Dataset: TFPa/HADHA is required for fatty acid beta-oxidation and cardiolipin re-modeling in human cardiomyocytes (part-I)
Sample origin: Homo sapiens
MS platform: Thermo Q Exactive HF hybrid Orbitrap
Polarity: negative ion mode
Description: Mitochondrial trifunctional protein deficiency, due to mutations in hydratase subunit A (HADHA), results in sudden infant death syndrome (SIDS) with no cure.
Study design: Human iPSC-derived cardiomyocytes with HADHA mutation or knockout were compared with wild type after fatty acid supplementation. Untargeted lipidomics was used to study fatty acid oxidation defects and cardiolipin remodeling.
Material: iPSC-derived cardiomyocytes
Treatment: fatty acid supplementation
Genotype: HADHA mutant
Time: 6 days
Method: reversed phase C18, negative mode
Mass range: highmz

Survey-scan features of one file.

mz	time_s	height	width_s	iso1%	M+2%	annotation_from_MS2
1632.057	242	1.5e5	2	96	51
1794.081	242	2.2e5	3	80	44
1704.057	242	1.9e5	4	-	-
1558.070	242	1.4e5	2	90	51
1771.701	250	1.3e5	2	118	100
1311.701	252	1.5e5	2	79	34
1261.741	253	3.7e5	2	66	26
1682.072	253	2.7e5	3	101	68
1546.057	253	1.5e5	2	101	-
1660.091	253	7.7e5	2	96	51
1954.275	253	2.6e5	2	116	67
1522.059	253	2.5e5	2	84	45
1574.075	253	1.5e5	2	-	-
1976.257	253	1.4e5	2	139	73
1548.075	254	7.6e6	2	93	47
1598.089	254	1.3e5	2	99	49
1570.056	254	1.2e6	3	93	57
1644.096	254	2.8e5	2	100	51
1652.062	254	1.7e5	3	96	56
1241.738	255	1.7e5	3	68	31
1634.075	257	1.7e5	3	102	51
1720.076	257	2.2e5	2	101	-
1742.057	257	1.5e5	2	102	-
1613.066	257	1.4e5	2	92	-
1794.088	260	3.0e5	3	104	73
1697.081	260	1.9e5	6	-	-
1686.107	260	1.6e5	3	-	-
1772.106	261	7.6e5	2	103	62
1746.083	261	2.6e5	5	75	-
1744.072	261	4.4e5	4	90	-
1743.066	261	1.5e5	4	-	-
1615.080	262	3.0e5	4	90	46
1672.075	262	8.2e5	2	82	40
1671.070	262	3.8e5	3	-	-
1225.743	262	2.4e6	3	67	27
1285.764	262	1.1e6	3	69	29
1694.054	262	3.3e5	3	-	-
1565.064	262	2.5e5	3	77	39
1693.046	262	1.7e5	3	-	-
1696.069	262	1.5e5	4	-	-
1307.745	262	1.4e5	3	-	-
1271.748	262	3.4e5	3	72	32
1261.719	262	7.0e5	3	69	58
1695.059	262	2.8e5	3	-	-
1288.734	262	2.6e5	3	61	28
1353.751	262	1.3e5	3	67	-
1721.085	264	4.5e5	2	-	-
1698.089	264	2.8e5	2	85	40
1722.090	264	2.3e6	2	93	52
1794.086	265	1.2e6	4	108	62
1686.106	265	1.0e6	3	100	59
1771.811	265	2.1e5	2	105	-
1658.075	265	2.4e5	3	106	-
1773.337	265	1.9e5	3	57	-
1558.029	265	1.3e5	8	-	-
1772.106	266	4.2e7	4	105	59
1748.106	266	5.7e6	4	101	57
1647.069	266	8.0e5	4	103	-
1770.087	266	3.1e5	4	95	-
1772.395	266	2.5e5	4	129	81
1211.741	266	2.4e5	4	78	37
1771.729	266	1.5e5	2	80	46
1685.096	266	1.3e5	4	-	-
1608.058	266	3.7e6	3	-	-
1609.061	267	3.6e6	3	54	-
1798.119	267	2.1e6	2	106	56
1712.121	267	3.6e5	5	81	51
1584.055	267	3.6e5	4	-	-
1642.106	267	2.9e5	8	-	-
1604.112	267	2.7e5	3	99	54
1444.011	267	1.9e5	2	85	48
1684.088	267	1.3e5	4	-	-
1634.074	268	4.8e6	2	97	52
1665.096	268	9.1e5	2	101	62
1470.027	268	8.5e5	2	85	43
1697.084	268	7.6e5	2	91	58
1673.084	268	5.1e5	3	103	-
1660.090	268	4.4e5	2	109	65
1691.115	268	3.1e5	2	106	62
1641.096	268	2.9e5	4	-	-
1747.096	268	1.8e5	3	-	-
1719.059	268	1.6e5	2	98	-
1548.068	268	1.5e5	2	90	55
1590.073	269	2.6e5	2	99	-
1656.056	269	1.8e5	2	104	-
1527.064	269	3.6e5	2	93	52
1566.074	269	2.3e5	3	91	-
1622.060	269	1.4e5	4	120	-
1553.082	269	1.3e5	5	109	-
1559.052	270	5.7e5	3	90	50
1574.089	270	5.3e5	3	91	47
1535.053	270	3.8e5	3	86	48
1616.089	270	2.7e5	4	105	73
1581.027	270	1.5e5	3	91	76
1496.044	270	6.0e6	3	88	43	C80H153O20P2-
1585.069	270	1.0e6	2	89	46
1611.073	270	8.6e5	6	51	21
1649.080	270	4.5e5	8	56	25
1700.103	270	2.9e5	4	52	21
1624.079	270	2.8e5	6	76	38
1598.065	270	2.0e5	5	97	54
1509.038	270	1.9e5	4	87	54
1518.024	270	1.4e5	3	103	50
1675.097	271	4.0e5	5	52	22
1607.049	271	2.6e5	2	-	-
1696.073	271	2.0e5	5	-	-
1643.113	272	1.9e5	7	70	32
1592.090	273	2.0e5	7	93	56
1619.115	273	1.3e5	3	51	18
1569.094	273	1.7e5	2	-	-
1568.089	274	1.8e5	3	-	-
1511.080	275	1.5e5	2	91	-
1489.096	275	4.0e5	2	94	-
1540.116	275	2.2e5	2	55	20
1532.136	276	3.9e5	4	90	45
1491.107	276	3.9e5	5	-	-
1546.153	276	3.5e5	4	84	47
1440.107	276	2.4e5	4	95	75
1468.153	276	2.2e5	4	31	-
1476.101	276	1.5e5	5	143	-
1466.158	277	2.0e6	3	34	-
1450.134	277	1.8e6	4	91	42
1492.113	277	2.8e5	4	50	22
1810.421	277	2.1e5	3	54	-
1817.428	277	1.6e5	3	-	-
1810.915	277	1.5e5	3	64	29
1464.150	278	4.6e6	3	89	-
1478.110	278	2.8e5	4	71	-
1808.423	278	1.3e5	3	207	-
1517.127	278	4.7e5	5	105	61
1503.112	278	1.9e5	5	-	-
1590.132	279	9.6e5	3	94	50
1504.117	279	1.9e5	4	63	30
1515.113	280	4.8e5	2	90	-
1537.094	280	2.0e5	2	92	-
1701.117	281	1.7e5	2	102	58
1651.099	281	1.3e5	2	-	-
1648.075	282	1.3e5	2	-	-
1518.073	282	6.4e5	3	96	-
1626.096	282	2.7e5	2	93	57
1568.086	282	2.5e5	2	93	76
1593.091	282	2.2e5	2	146	97
1618.104	282	2.0e5	2	109	83
1543.059	282	1.7e5	4	-	-
1650.092	282	1.7e5	2	-	-
1520.085	283	4.2e5	3	56	26
1456.060	283	2.1e5	3	84	39
1472.083	283	2.4e5	2	-	-
1207.770	284	1.1e6	3	70	28
1233.785	284	6.6e5	3	74	30
1540.053	284	6.2e5	3	88	50
1470.076	284	5.6e5	2	88	-
1493.132	284	3.0e5	2	84	44
1563.109	284	2.1e5	3	74	37
1566.065	286	1.7e5	2	87	-
1544.087	287	1.8e5	3	90	58
1701.115	287	5.3e5	2	98	54
1798.118	287	4.1e5	2	106	62
1259.799	287	3.0e5	3	71	-
1522.106	287	2.7e5	3	-	-
1508.091	287	1.6e5	3	92	48
1524.113	287	1.4e5	3	43	-
1776.138	288	4.6e6	2	106	61
1619.111	288	2.2e6	3	98	51
1802.150	288	4.4e5	2	104	62
1523.110	288	2.5e5	3	-	-
1726.120	288	1.5e5	2	147	107
1609.067	288	4.0e5	1	102	54
1452.043	288	3.1e5	2	90	45
1562.050	288	1.5e5	2	82	49
1631.048	288	1.3e5	2	88	44
1669.127	289	1.6e6	2	100	56
1751.129	289	1.3e5	2	118	66
1502.059	289	5.9e5	3	94	-
1558.106	290	4.6e5	5	92	-
1704.139	290	1.4e5	3	101	60
1622.136	290	3.1e6	3	98	52
1572.121	290	1.2e6	4	93	-
1608.122	290	1.0e6	3	101	55
1545.167	290	1.6e5	2	81	46
1594.105	291	2.4e5	3	-	-
1528.074	292	5.5e5	3	97	48
1648.151	293	6.6e5	3	92	51
1634.138	293	2.5e5	3	100	53
1570.100	293	3.3e5	4	85	-
1478.059	293	3.1e5	2	103	46
1595.109	293	2.8e5	4	-	-
1645.126	293	2.4e5	3	149	-
1446.076	293	1.3e5	3	82	42
1598.136	293	1.0e6	4	89	45
1674.168	293	4.1e5	2	101	-
1584.121	293	3.9e5	3	96	48
1554.090	293	3.6e5	2	95	47
1672.146	293	2.3e5	2	57	-
1660.153	293	1.8e5	2	97	51
1534.103	294	2.6e5	2	92	46
1676.175	294	2.2e5	2	41	-
1504.074	294	3.5e5	3	99	48
1551.116	294	1.4e5	5	-	-
1624.152	295	1.4e6	3	96	54
